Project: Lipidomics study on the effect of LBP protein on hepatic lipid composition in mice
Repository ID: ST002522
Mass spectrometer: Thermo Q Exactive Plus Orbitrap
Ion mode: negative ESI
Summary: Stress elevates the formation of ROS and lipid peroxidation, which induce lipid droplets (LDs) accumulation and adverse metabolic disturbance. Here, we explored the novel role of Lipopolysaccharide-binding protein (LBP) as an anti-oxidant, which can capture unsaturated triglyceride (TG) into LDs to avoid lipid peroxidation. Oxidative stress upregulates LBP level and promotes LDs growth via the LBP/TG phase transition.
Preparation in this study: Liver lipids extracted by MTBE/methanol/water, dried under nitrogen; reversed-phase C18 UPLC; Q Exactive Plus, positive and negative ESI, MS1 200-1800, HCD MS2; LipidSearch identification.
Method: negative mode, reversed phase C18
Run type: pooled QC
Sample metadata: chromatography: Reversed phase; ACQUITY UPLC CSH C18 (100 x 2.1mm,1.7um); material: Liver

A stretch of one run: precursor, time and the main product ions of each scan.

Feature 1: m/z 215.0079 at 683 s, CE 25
W (<5%): 214.9589 | S (>30%): 215.0079

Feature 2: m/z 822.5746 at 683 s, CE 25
W (<5%): 234.1903 408.1638 559.8568 | M (5-30%): 168.0415 259.2412 508.3374 536.3644 | S (>30%): 281.2469 283.2624 303.2307 311.2940 772.5861

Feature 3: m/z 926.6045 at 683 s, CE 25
S (>30%): 112.9838

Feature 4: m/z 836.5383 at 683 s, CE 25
W (<5%): 284.2619 329.2449 776.6000 | M (5-30%): 281.2464 282.2506 480.3073 | S (>30%): 283.2618 305.2464 768.5508

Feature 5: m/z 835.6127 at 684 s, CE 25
M (5-30%): 94.1022 140.8832 154.9826 211.1032 255.2306 285.2681 743.9648 767.5357 774.5978 | S (>30%): 281.2458 282.2501 283.2563 284.2653 303.2307 304.2354 775.5934

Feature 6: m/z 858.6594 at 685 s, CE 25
M (5-30%): 279.2311 508.3383 | S (>30%): 283.2624 307.2622 798.5981

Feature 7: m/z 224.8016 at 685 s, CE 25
W (<5%): 150.0028 | M (5-30%): 126.9034 | S (>30%): 224.8016

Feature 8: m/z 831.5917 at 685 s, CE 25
W (<5%): 169.0451 283.2632 | M (5-30%): 78.9573 168.0411 279.2309 280.2352 769.6227 | S (>30%): 770.6227 771.6263

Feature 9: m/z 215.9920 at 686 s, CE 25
W (<5%): 144.0074 | S (>30%): 215.9914

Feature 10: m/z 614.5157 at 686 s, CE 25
S (>30%): 220.0971 298.8958 419.3106 426.7598

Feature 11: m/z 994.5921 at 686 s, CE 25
W (<5%): 368.6907 701.2964 | M (5-30%): 180.9716 | S (>30%): 112.9838

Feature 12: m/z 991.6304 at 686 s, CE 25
M (5-30%): 119.0757 157.0060 165.9092 322.6797 346.9761 403.8795 461.1625 638.4425 795.6340 | S (>30%): 112.9839

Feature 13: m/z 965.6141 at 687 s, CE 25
W (<5%): 164.8717 168.0407 230.8219 478.2852 | M (5-30%): 180.9709 713.0552 769.6201 | S (>30%): 112.9838

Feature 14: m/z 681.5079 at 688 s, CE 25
M (5-30%): 159.7872 234.0321 | S (>30%): 98.2651 126.2172 255.2296 273.4716 279.2294 301.5396

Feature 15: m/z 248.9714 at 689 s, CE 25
W (<5%): 180.9111 | S (>30%): 112.9838 248.9714

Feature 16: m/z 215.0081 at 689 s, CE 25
W (<5%): 215.0568 | S (>30%): 215.0079

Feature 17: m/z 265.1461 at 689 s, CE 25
M (5-30%): 96.9584 | S (>30%): 265.1460

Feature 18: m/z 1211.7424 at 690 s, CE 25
W (<5%): 124.1501 171.0051 175.9739 | M (5-30%): 78.9576 173.8718 279.2583 305.2455 415.2249 459.2539 721.4805 808.5991 1211.7428 | S (>30%): 152.9940 279.2307 433.2334

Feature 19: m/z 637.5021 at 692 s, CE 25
M (5-30%): 83.3367 | S (>30%): 107.7266 301.5510 591.5499

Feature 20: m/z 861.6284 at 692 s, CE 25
W (<5%): 168.0413 174.0296 326.8241 365.3772 467.3601 508.8806 537.3678 657.3536 | M (5-30%): 282.2419 308.2648 311.2936 313.3009 538.3791 799.5980 | S (>30%): 279.2310 280.2340 281.2376 312.2972 800.5997 801.6068

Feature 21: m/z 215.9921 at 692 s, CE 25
W (<5%): 144.0073 | S (>30%): 215.9919

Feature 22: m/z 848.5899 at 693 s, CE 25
W (<5%): 303.2303 307.2632 536.3721 | S (>30%): 279.2310 311.2930 798.5972

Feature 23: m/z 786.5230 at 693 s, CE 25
W (<5%): 279.2309 | M (5-30%): 480.3057 | S (>30%): 255.2310 283.2624 718.5358

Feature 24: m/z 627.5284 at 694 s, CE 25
M (5-30%): 239.2865 301.7738 583.4182 | S (>30%): 627.5222

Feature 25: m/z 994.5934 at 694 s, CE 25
W (<5%): 279.2319 | M (5-30%): 180.9706 | S (>30%): 112.9838

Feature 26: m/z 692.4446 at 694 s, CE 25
S (>30%): 126.9032

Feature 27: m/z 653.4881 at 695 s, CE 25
S (>30%): 82.9405 125.0950 156.1062 230.8149 242.1051 362.6859

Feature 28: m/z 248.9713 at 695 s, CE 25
W (<5%): 154.9718 180.9106 | S (>30%): 112.9838 248.9713

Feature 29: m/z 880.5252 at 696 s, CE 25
W (<5%): 480.3053 | M (5-30%): 112.9838 255.2312 281.2116 309.2771 812.5381 | S (>30%): 281.2464 283.2618 744.5502

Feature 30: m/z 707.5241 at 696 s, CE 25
M (5-30%): 181.9155 288.1380 387.8126 387.8772 | S (>30%): 279.2313 281.2477

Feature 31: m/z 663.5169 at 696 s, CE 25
S (>30%): 98.2547 122.3279 126.2034 130.6888 153.3372 209.2560 229.3878 290.4248 328.0616 468.8276

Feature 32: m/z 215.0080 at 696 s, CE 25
W (<5%): 214.9590 215.0563 215.1273 | S (>30%): 215.0078

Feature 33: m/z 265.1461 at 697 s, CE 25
M (5-30%): 96.9584 | S (>30%): 265.1460

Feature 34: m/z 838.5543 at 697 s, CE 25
W (<5%): 309.2368 | M (5-30%): 478.2905 | S (>30%): 281.2467 309.2778 770.5656

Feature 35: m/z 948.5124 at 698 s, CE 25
W (<5%): 126.9029 480.3064 570.2003 725.6828 813.5057 | M (5-30%): 812.5355 | S (>30%): 112.9836 281.2468 283.2624 744.5499

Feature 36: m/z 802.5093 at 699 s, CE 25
W (<5%): 204.1686 283.9565 410.6732 443.0161 505.3039 | M (5-30%): 255.2311 327.2300 480.3060 | S (>30%): 279.2310 281.2466 283.2634 742.5365 744.5524 802.5072

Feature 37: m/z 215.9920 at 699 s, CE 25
W (<5%): 144.0073 | S (>30%): 215.9918

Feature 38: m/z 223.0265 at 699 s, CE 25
W (<5%): 107.9577 | S (>30%): 223.0264

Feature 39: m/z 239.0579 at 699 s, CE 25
W (<5%): 91.0202 | S (>30%): 223.0264

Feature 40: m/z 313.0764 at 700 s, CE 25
W (<5%): 255.2312 | M (5-30%): 75.0071 92.9994 297.0439 | S (>30%): 91.0204

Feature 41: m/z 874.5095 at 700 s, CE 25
M (5-30%): 126.9038 137.8321 281.2460 285.1328 297.9990 411.2029 562.2413 564.2598 | S (>30%): 874.5081

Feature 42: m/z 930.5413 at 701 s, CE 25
W (<5%): 112.9838 | M (5-30%): 259.2418 508.3383 862.5486 | S (>30%): 303.2309 311.2929 794.5654

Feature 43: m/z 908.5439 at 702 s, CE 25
M (5-30%): 908.5413 | S (>30%): 126.9032

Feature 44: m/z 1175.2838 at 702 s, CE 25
W (<5%): 75.9607 150.0076 240.0584 | M (5-30%): 92.9996 166.0394 224.0266 225.0239 239.0580 297.0448 | S (>30%): 91.0204 149.0077 165.0390 223.0264

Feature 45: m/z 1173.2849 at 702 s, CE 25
W (<5%): 313.0732 531.1277 878.7463 914.9496 965.6859 | M (5-30%): 92.9996 149.0076 239.0580 297.0454 | S (>30%): 91.0203 165.0391 223.0266

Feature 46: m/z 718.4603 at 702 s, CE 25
S (>30%): 126.9032

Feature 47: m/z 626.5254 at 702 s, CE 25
S (>30%): 135.0723 201.7731 382.3307

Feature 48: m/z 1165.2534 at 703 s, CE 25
S (>30%): 150.9418 174.9541 183.8053 231.8382 232.1178 245.1506 367.4172 597.5342 920.1978

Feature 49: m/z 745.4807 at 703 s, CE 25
W (<5%): 140.0096 480.3057 | M (5-30%): 126.9032 284.2653 | S (>30%): 281.2468 282.2500 283.2622

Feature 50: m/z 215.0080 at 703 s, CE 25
W (<5%): 214.9587 | S (>30%): 215.0079

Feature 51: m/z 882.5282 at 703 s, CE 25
S (>30%): 126.9032
